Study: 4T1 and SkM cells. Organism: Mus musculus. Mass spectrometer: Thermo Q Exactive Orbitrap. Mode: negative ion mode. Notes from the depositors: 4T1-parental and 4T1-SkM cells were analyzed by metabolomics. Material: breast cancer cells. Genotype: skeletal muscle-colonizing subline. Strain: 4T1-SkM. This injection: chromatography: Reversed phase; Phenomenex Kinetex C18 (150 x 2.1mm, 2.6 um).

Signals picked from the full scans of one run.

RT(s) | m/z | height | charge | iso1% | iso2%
32 | 164.956 | 3.1e5 | - | - | -
33 | 174.946 | 3.7e5 | - | - | -
33 | 196.894 | 1.5e6 | - | - | -
33 | 197.894 | 1.6e5 | 1 | 18 | -
34 | 136.890 | 8.6e5 | - | - | -
34 | 135.894 | 3.0e5 | - | - | -
34 | 132.899 | 1.4e5 | - | - | -
34 | 134.893 | 2.7e6 | - | - | -
34 | 133.013 | 1.1e6 | 1 | 4 | -
34 | 132.029 | 5.1e5 | - | - | -
34 | 142.974 | 3.9e5 | - | - | -
34 | 191.019 | 1.4e5 | - | - | -
34 | 610.800 | 1.1e5 | - | - | -
35 | 184.985 | 7.1e5 | 1 | 5 | -
35 | 84.008 | 1.5e5 | - | - | -
35 | 282.962 | 1.2e5 | - | - | -
36 | 147.048 | 1.7e5 | - | - | -
36 | 136.050 | 1.4e5 | - | - | -
36 | 132.029 | 6.8e5 | 1 | 7 | -
36 | 142.974 | 4.6e5 | - | - | -
36 | 166.974 | 1.3e5 | - | - | -
36 | 134.949 | 1.3e5 | - | - | -
36 | 791.321 | 3.1e5 | 1 | 16 | -
37 | 96.968 | 1.6e8 | 1 | 0 | 1
37 | 194.946 | 8.6e7 | 1 | 0 | 2
37 | 292.923 | 3.9e7 | 1 | 0 | 2
37 | 176.935 | 3.5e7 | - | - | -
37 | 78.958 | 2.0e7 | - | - | -
37 | 390.900 | 1.4e7 | 1 | 1 | 3
37 | 488.877 | 5.9e6 | 1 | 1 | 4
37 | 146.045 | 3.3e6 | - | - | -
37 | 229.011 | 7.0e5 | 1 | 5 | -
37 | 259.022 | 5.7e5 | - | - | -
37 | 840.310 | 2.8e5 | 1 | 16 | -
37 | 356.999 | 2.8e5 | - | - | -
37 | 326.989 | 2.8e5 | - | - | -
37 | 244.022 | 2.6e5 | - | - | -
37 | 168.990 | 2.4e5 | - | - | -
37 | 512.822 | 2.3e5 | - | - | -
37 | 254.913 | 2.1e5 | - | - | -
37 | 76.987 | 2.0e5 | - | - | -
37 | 333.059 | 1.5e5 | - | - | -
37 | 334.879 | 1.4e5 | - | - | -
37 | 72.992 | 1.4e5 | - | - | -
37 | 266.968 | 1.3e5 | - | - | -
37 | 586.854 | 2.8e6 | 1 | 1 | 7
37 | 684.831 | 1.5e6 | - | - | -
37 | 158.924 | 1.4e6 | - | - | -
37 | 782.808 | 6.9e5 | - | - | -
37 | 178.939 | 4.5e5 | - | - | -
37 | 880.785 | 2.9e5 | - | - | -
37 | 128.034 | 2.2e5 | - | - | -
37 | 742.334 | 2.0e5 | - | - | -
37 | 889.299 | 1.6e5 | - | - | -
37 | 80.962 | 1.0e5 | - | - | -
37 | 88.987 | 2.0e6 | 1 | 3 | -
37 | 186.964 | 6.1e5 | - | - | -
37 | 142.974 | 6.0e5 | - | - | -
37 | 280.036 | 1.9e5 | - | - | -
37 | 475.990 | 1.7e5 | - | - | -
38 | 132.945 | 2.7e7 | - | - | -
38 | 134.942 | 9.6e6 | - | - | -
38 | 412.882 | 3.8e6 | - | - | -
38 | 314.905 | 3.6e6 | - | - | -
38 | 510.859 | 1.7e6 | - | - | -
38 | 168.042 | 1.8e5 | - | - | -
38 | 218.035 | 1.2e5 | - | - | -
38 | 154.927 | 1.2e7 | - | - | -
38 | 216.928 | 6.5e6 | - | - | -
38 | 156.924 | 4.1e6 | - | - | -
38 | 212.886 | 3.4e6 | - | - | -
38 | 214.883 | 2.2e6 | - | - | -
38 | 198.917 | 9.8e5 | - | - | -
38 | 136.917 | 8.1e5 | - | - | -
38 | 252.905 | 4.3e5 | - | - | -
38 | 250.860 | 3.9e5 | - | - | -
38 | 138.914 | 2.0e5 | - | - | -
38 | 428.730 | 1.1e5 | - | - | -
39 | 441.718 | 1.1e5 | - | - | -
39 | 500.636 | 6.6e5 | 1 | 29 | -
39 | 222.915 | 5.6e5 | - | - | -
39 | 564.586 | 3.7e5 | - | - | -
39 | 620.547 | 2.7e5 | - | - | -
39 | 338.833 | 2.4e5 | - | - | -
39 | 446.719 | 2.1e5 | - | - | -
39 | 484.668 | 2.1e5 | - | - | -
39 | 427.708 | 2.1e5 | - | - | -
39 | 642.577 | 1.9e5 | - | - | -
39 | 602.584 | 1.8e5 | - | - | -
39 | 282.871 | 1.7e5 | - | - | -
39 | 603.582 | 1.6e5 | - | - | -
39 | 428.706 | 1.6e5 | - | - | -
39 | 506.674 | 1.6e5 | - | - | -
39 | 399.727 | 1.6e5 | - | - | -
39 | 513.647 | 1.5e5 | - | - | -
39 | 408.723 | 1.4e5 | - | - | -
39 | 630.575 | 1.4e5 | - | - | -
39 | 555.637 | 1.3e5 | - | - | -
39 | 514.643 | 1.2e5 | - | - | -
39 | 704.530 | 1.2e5 | - | - | -
39 | 517.641 | 1.2e5 | - | - | -
39 | 798.416 | 1.1e5 | - | - | -
39 | 556.637 | 1.1e5 | - | - | -
39 | 516.611 | 1.1e5 | - | - | -
39 | 574.599 | 1.0e5 | - | - | -
40 | 92.927 | 6.7e7 | - | - | -
40 | 94.924 | 4.4e7 | - | - | -
40 | 268.801 | 1.0e7 | - | - | -
40 | 96.921 | 7.7e6 | - | - | -
40 | 266.804 | 6.6e6 | - | - | -
40 | 270.798 | 6.5e6 | - | - | -
40 | 152.883 | 6.4e6 | - | - | -
40 | 150.886 | 6.3e6 | - | - | -
40 | 278.830 | 4.8e6 | - | - | -
40 | 210.842 | 4.5e6 | - | - | -
40 | 276.833 | 3.7e6 | - | - | -
40 | 208.845 | 3.3e6 | - | - | -
40 | 326.760 | 2.6e6 | - | - | -
40 | 328.757 | 2.2e6 | - | - | -
40 | 154.880 | 2.2e6 | - | - | -
40 | 280.827 | 2.2e6 | - | - | -
40 | 272.795 | 2.2e6 | - | - | -
40 | 218.874 | 2.0e6 | - | - | -
40 | 212.839 | 2.0e6 | - | - | -
40 | 336.789 | 1.6e6 | - | - | -
40 | 234.869 | 1.5e6 | - | - | -
40 | 384.718 | 1.3e6 | - | - | -
40 | 324.763 | 1.3e6 | - | - | -
40 | 386.716 | 1.2e6 | - | - | -
40 | 502.633 | 1.1e6 | 1 | 18 | 65
40 | 338.785 | 1.0e6 | - | - | -
40 | 334.792 | 9.7e5 | - | - | -
40 | 444.674 | 9.7e5 | - | - | -
40 | 236.866 | 9.6e5 | - | - | -
40 | 330.754 | 9.5e5 | - | - | -
40 | 442.677 | 9.1e5 | - | - | -
40 | 560.591 | 8.4e5 | - | - | -
40 | 108.901 | 8.3e5 | - | - | -
40 | 80.973 | 8.3e5 | - | - | -
40 | 394.747 | 7.9e5 | - | - | -
40 | 292.828 | 7.5e5 | - | - | -
40 | 284.775 | 7.4e5 | - | - | -
40 | 388.760 | 7.3e5 | - | - | -
40 | 452.706 | 7.3e5 | - | - | -
40 | 454.703 | 7.2e5 | - | - | -
40 | 352.783 | 7.1e5 | - | - | -
40 | 396.744 | 6.7e5 | - | - | -
40 | 222.868 | 6.7e5 | - | - | -
40 | 294.825 | 6.5e5 | - | - | -
40 | 446.671 | 6.4e5 | - | - | -
40 | 562.588 | 6.4e5 | - | - | -
40 | 468.700 | 6.4e5 | 1 | 27 | 73
40 | 388.713 | 6.3e5 | - | - | -
40 | 292.846 | 6.2e5 | - | - | -
40 | 410.742 | 6.2e5 | - | - | -
40 | 350.786 | 5.6e5 | - | - | -
40 | 382.721 | 5.6e5 | - | - | -
40 | 282.824 | 5.5e5 | - | - | -
40 | 558.594 | 5.4e5 | - | - | -
40 | 512.662 | 4.9e5 | - | - | -
40 | 286.772 | 4.8e5 | - | - | -
40 | 570.621 | 4.6e5 | - | - | -
40 | 462.735 | 4.5e5 | - | - | -
40 | 110.898 | 4.5e5 | - | - | -
40 | 510.664 | 4.5e5 | - | - | -
40 | 412.739 | 4.5e5 | - | - | -
40 | 392.751 | 4.5e5 | - | - | -
40 | 214.836 | 4.4e5 | - | - | -
40 | 390.757 | 4.3e5 | - | - | -
40 | 568.624 | 4.2e5 | - | - | -
40 | 528.656 | 4.1e5 | 1 | 27 | 63
40 | 386.763 | 4.1e5 | - | - | -
40 | 354.780 | 4.0e5 | - | - | -
40 | 82.970 | 3.9e5 | - | - | -
40 | 526.659 | 3.8e5 | - | - | -
40 | 408.745 | 3.8e5 | - | - | -
40 | 450.710 | 3.8e5 | - | - | -
40 | 290.848 | 3.7e5 | - | - | -
40 | 282.778 | 3.4e5 | - | - | -
40 | 440.680 | 3.4e5 | - | - | -
40 | 506.627 | 3.2e5 | - | - | -
40 | 340.782 | 3.2e5 | - | - | -
40 | 280.874 | 3.1e5 | - | - | -
40 | 586.615 | 3.1e5 | 1 | 32 | 70
40 | 456.701 | 3.1e5 | - | - | -
40 | 294.804 | 3.1e5 | - | - | -
40 | 274.792 | 3.0e5 | - | - | -
40 | 572.620 | 3.0e5 | - | - | -
40 | 350.803 | 2.8e5 | - | - | -
40 | 578.652 | 2.8e5 | - | - | -
40 | 466.704 | 2.8e5 | - | - | -
40 | 508.669 | 2.7e5 | - | - | -
40 | 486.665 | 2.7e5 | - | - | -
40 | 379.742 | 2.7e5 | - | - | -
40 | 472.694 | 2.7e5 | - | - | -
40 | 342.734 | 2.6e5 | - | - | -
40 | 515.645 | 2.6e5 | - | - | -
40 | 398.741 | 2.6e5 | - | - | -
40 | 344.731 | 2.6e5 | - | - | -
40 | 448.668 | 2.6e5 | - | - | -
40 | 487.664 | 2.6e5 | - | - | -
40 | 294.842 | 2.5e5 | - | - | -
40 | 292.807 | 2.5e5 | - | - | -
40 | 646.571 | 2.5e5 | - | - | -
40 | 794.423 | 2.5e5 | - | - | -
40 | 485.667 | 2.5e5 | - | - | -
40 | 156.877 | 2.4e5 | - | - | -
40 | 644.574 | 2.4e5 | - | - | -
40 | 340.830 | 2.3e5 | - | - | -
40 | 618.550 | 2.3e5 | 1 | 40 | -
40 | 796.421 | 2.3e5 | - | - | -
40 | 582.645 | 2.3e5 | - | - | -
40 | 332.751 | 2.3e5 | - | - | -
40 | 390.710 | 2.3e5 | - | - | -
40 | 543.625 | 2.2e5 | - | - | -
40 | 380.740 | 2.2e5 | - | - | -
40 | 578.563 | 2.1e5 | - | - | -
40 | 584.618 | 2.1e5 | 1 | 44 | -
40 | 514.659 | 2.1e5 | - | - | -
40 | 544.625 | 2.1e5 | - | - | -
40 | 418.774 | 2.1e5 | - | - | -
40 | 504.677 | 2.1e5 | - | - | -
40 | 498.639 | 2.1e5 | - | - | -
40 | 545.622 | 2.0e5 | 1 | 54 | -
40 | 576.565 | 2.0e5 | - | - | -
40 | 352.800 | 2.0e5 | - | - | -
40 | 557.635 | 1.9e5 | 1 | 48 | 49
40 | 226.816 | 1.9e5 | - | - | -
40 | 678.505 | 1.9e5 | - | - | -
40 | 573.603 | 1.9e5 | - | - | -
40 | 224.912 | 1.9e5 | - | - | -
40 | 350.764 | 1.9e5 | - | - | -
40 | 792.426 | 1.8e5 | - | - | -
40 | 458.651 | 1.8e5 | - | - | -
40 | 381.739 | 1.8e5 | - | - | -
40 | 352.763 | 1.8e5 | - | - | -
40 | 518.607 | 1.8e5 | - | - | -
40 | 566.583 | 1.8e5 | - | - | -
40 | 468.679 | 1.8e5 | - | - | -
40 | 460.648 | 1.8e5 | - | - | -
40 | 524.662 | 1.7e5 | - | - | -
40 | 414.735 | 1.7e5 | - | - | -
40 | 400.692 | 1.7e5 | - | - | -
40 | 524.686 | 1.7e5 | - | - | -
40 | 526.637 | 1.7e5 | - | - | -
40 | 439.721 | 1.7e5 | - | - | -
40 | 378.743 | 1.6e5 | - | - | -
40 | 402.690 | 1.6e5 | - | - | -
40 | 455.689 | 1.6e5 | - | - | -
40 | 426.709 | 1.6e5 | - | - | -
40 | 410.721 | 1.6e5 | - | - | -
40 | 542.628 | 1.5e5 | - | - | -
40 | 586.593 | 1.5e5 | - | - | -
40 | 448.717 | 1.5e5 | - | - | -
40 | 520.604 | 1.5e5 | - | - | -
40 | 340.737 | 1.4e5 | - | - | -
40 | 224.819 | 1.4e5 | - | - | -
40 | 174.930 | 1.4e5 | - | - | -
40 | 440.720 | 1.4e5 | - | - | -
40 | 648.568 | 1.4e5 | - | - | -
40 | 398.789 | 1.4e5 | - | - | -
40 | 566.627 | 1.4e5 | - | - | -
40 | 354.760 | 1.4e5 | - | - | -
40 | 574.569 | 1.4e5 | - | - | -
40 | 412.718 | 1.3e5 | - | - | -
40 | 476.732 | 1.3e5 | - | - | -
40 | 346.728 | 1.3e5 | - | - | -
40 | 418.791 | 1.3e5 | - | - | -
40 | 523.631 | 1.3e5 | - | - | -
40 | 166.860 | 1.3e5 | - | - | -
40 | 528.635 | 1.2e5 | - | - | -
40 | 500.674 | 1.2e5 | - | - | -
40 | 622.544 | 1.2e5 | - | - | -
40 | 476.751 | 1.2e5 | - | - | -
40 | 462.645 | 1.2e5 | - | - | -
40 | 470.677 | 1.2e5 | - | - | -
40 | 438.723 | 1.2e5 | - | - | -
40 | 676.509 | 1.2e5 | - | - | -
40 | 351.761 | 1.2e5 | - | - | -
40 | 163.839 | 1.2e5 | - | - | -
40 | 575.601 | 1.2e5 | - | - | -
40 | 616.552 | 1.2e5 | - | - | -
40 | 483.668 | 1.2e5 | - | - | -
40 | 804.451 | 1.2e5 | - | - | -
40 | 590.609 | 1.2e5 | - | - | -
40 | 536.688 | 1.2e5 | - | - | -
40 | 168.857 | 1.2e5 | - | - | -
40 | 165.837 | 1.1e5 | - | - | -
40 | 802.455 | 1.1e5 | - | - | -
40 | 536.666 | 1.1e5 | - | - | -
40 | 762.487 | 1.1e5 | - | - | -
40 | 518.696 | 1.1e5 | - | - | -
40 | 429.705 | 1.1e5 | - | - | -
40 | 404.734 | 1.1e5 | - | - | -
40 | 364.809 | 1.1e5 | - | - | -
40 | 501.673 | 1.1e5 | - | - | -
40 | 220.871 | 2.2e6 | - | - | -
40 | 215.032 | 1.7e6 | 1 | 5 | 28
40 | 160.914 | 1.3e6 | - | - | -
40 | 346.817 | 8.6e5 | - | - | -
40 | 162.912 | 7.9e5 | - | - | -
40 | 344.820 | 6.8e5 | - | - | -
40 | 404.776 | 5.1e5 | - | - | -
40 | 348.815 | 3.7e5 | - | - | -
40 | 402.779 | 3.6e5 | - | - | -
40 | 360.833 | 3.6e5 | - | - | -
40 | 464.732 | 3.5e5 | - | - | -
40 | 520.693 | 3.4e5 | - | - | -
40 | 580.649 | 3.3e5 | - | - | -
40 | 406.774 | 3.0e5 | - | - | -
40 | 360.815 | 2.9e5 | - | - | -
40 | 522.690 | 2.9e5 | - | - | -
40 | 234.886 | 2.8e5 | - | - | -
40 | 460.738 | 2.6e5 | - | - | -
40 | 362.812 | 2.6e5 | - | - | -
40 | 420.771 | 2.5e5 | - | - | -
40 | 232.889 | 2.4e5 | - | - | -
40 | 217.048 | 2.4e5 | - | - | -
40 | 478.729 | 2.2e5 | - | - | -
40 | 358.835 | 2.1e5 | - | - | -
40 | 362.830 | 1.9e5 | - | - | -
40 | 478.748 | 1.5e5 | - | - | -
40 | 466.729 | 1.4e5 | - | - | -
40 | 480.726 | 1.4e5 | - | - | -
40 | 409.720 | 1.3e5 | - | - | -
40 | 422.768 | 1.2e5 | - | - | -
40 | 131.001 | 1.2e5 | - | - | -
40 | 592.673 | 1.2e5 | - | - | -
40 | 362.792 | 1.1e5 | - | - | -
40 | 550.638 | 1.1e5 | - | - | -
40 | 420.750 | 1.1e5 | - | - | -
40 | 576.655 | 1.1e5 | - | - | -
40 | 102.955 | 2.1e7 | 1 | 1 | 34
40 | 288.859 | 2.6e6 | - | - | -
40 | 116.971 | 2.5e6 | - | - | -
40 | 286.862 | 2.4e6 | - | - | -
40 | 354.849 | 7.2e5 | - | - | -
40 | 290.856 | 7.1e5 | - | - | -
40 | 300.877 | 5.7e5 | - | - | -
40 | 302.874 | 5.7e5 | - | - | -
40 | 124.006 | 4.8e5 | - | - | -
40 | 242.918 | 4.6e5 | - | - | -
40 | 302.856 | 4.5e5 | - | - | -
40 | 472.763 | 3.9e5 | - | - | -
40 | 414.805 | 3.7e5 | - | - | -
40 | 412.808 | 3.5e5 | - | - | -
40 | 368.864 | 3.2e5 | - | - | -
40 | 244.915 | 3.2e5 | - | - | -
40 | 370.862 | 3.2e5 | - | - | -
40 | 304.853 | 2.8e5 | - | - | -
40 | 126.904 | 2.6e5 | - | - | -
40 | 474.760 | 2.4e5 | - | - | -
40 | 470.766 | 2.2e5 | - | - | -
40 | 590.678 | 2.0e5 | - | - | -
40 | 588.681 | 2.0e5 | - | - | -
40 | 530.722 | 2.0e5 | - | - | -
40 | 532.719 | 1.9e5 | - | - | -
40 | 304.871 | 1.7e5 | - | - | -
40 | 428.820 | 1.6e5 | - | - | -
40 | 598.710 | 1.6e5 | - | - | -
40 | 600.705 | 1.5e5 | - | - | -
40 | 302.836 | 1.4e5 | - | - | -
40 | 416.803 | 1.4e5 | - | - | -
40 | 486.780 | 1.4e5 | - | - | -
40 | 428.803 | 1.4e5 | - | - | -
40 | 542.748 | 1.4e5 | - | - | -
40 | 304.833 | 1.3e5 | - | - | -
40 | 430.800 | 1.3e5 | - | - | -
40 | 146.946 | 1.2e5 | - | - | -
40 | 488.758 | 1.1e5 | - | - | -
41 | 296.890 | 2.4e6 | - | - | -
41 | 228.903 | 2.2e6 | - | - | -
41 | 164.956 | 2.0e6 | - | - | -
41 | 170.943 | 1.6e6 | - | - | -
41 | 230.900 | 1.4e6 | - | - | -
41 | 298.888 | 1.4e6 | - | - | -
41 | 118.968 | 9.0e5 | - | - | -
41 | 364.878 | 8.2e5 | - | - | -
41 | 244.898 | 8.0e5 | - | - | -
41 | 310.906 | 7.8e5 | - | - | -
41 | 356.846 | 6.4e5 | - | - | -
41 | 172.940 | 5.5e5 | - | - | -
41 | 232.944 | 5.0e5 | - | - | -
41 | 312.903 | 4.8e5 | - | - | -
41 | 378.894 | 4.5e5 | - | - | -
41 | 312.885 | 4.5e5 | - | - | -
41 | 366.875 | 4.5e5 | - | - | -
41 | 181.071 | 4.0e5 | - | - | -
41 | 422.837 | 3.7e5 | - | - | -
41 | 179.055 | 3.6e5 | - | - | -
41 | 184.959 | 3.5e5 | - | - | -
41 | 178.972 | 3.4e5 | - | - | -
41 | 380.891 | 3.3e5 | - | - | -
41 | 225.061 | 3.2e5 | - | - | -
41 | 424.834 | 3.2e5 | - | - | -
41 | 482.792 | 3.1e5 | - | - | -
41 | 254.944 | 2.9e5 | - | - | -
41 | 246.895 | 2.5e5 | - | - | -
41 | 370.844 | 2.5e5 | - | - | -
41 | 446.881 | 2.4e5 | - | - | -
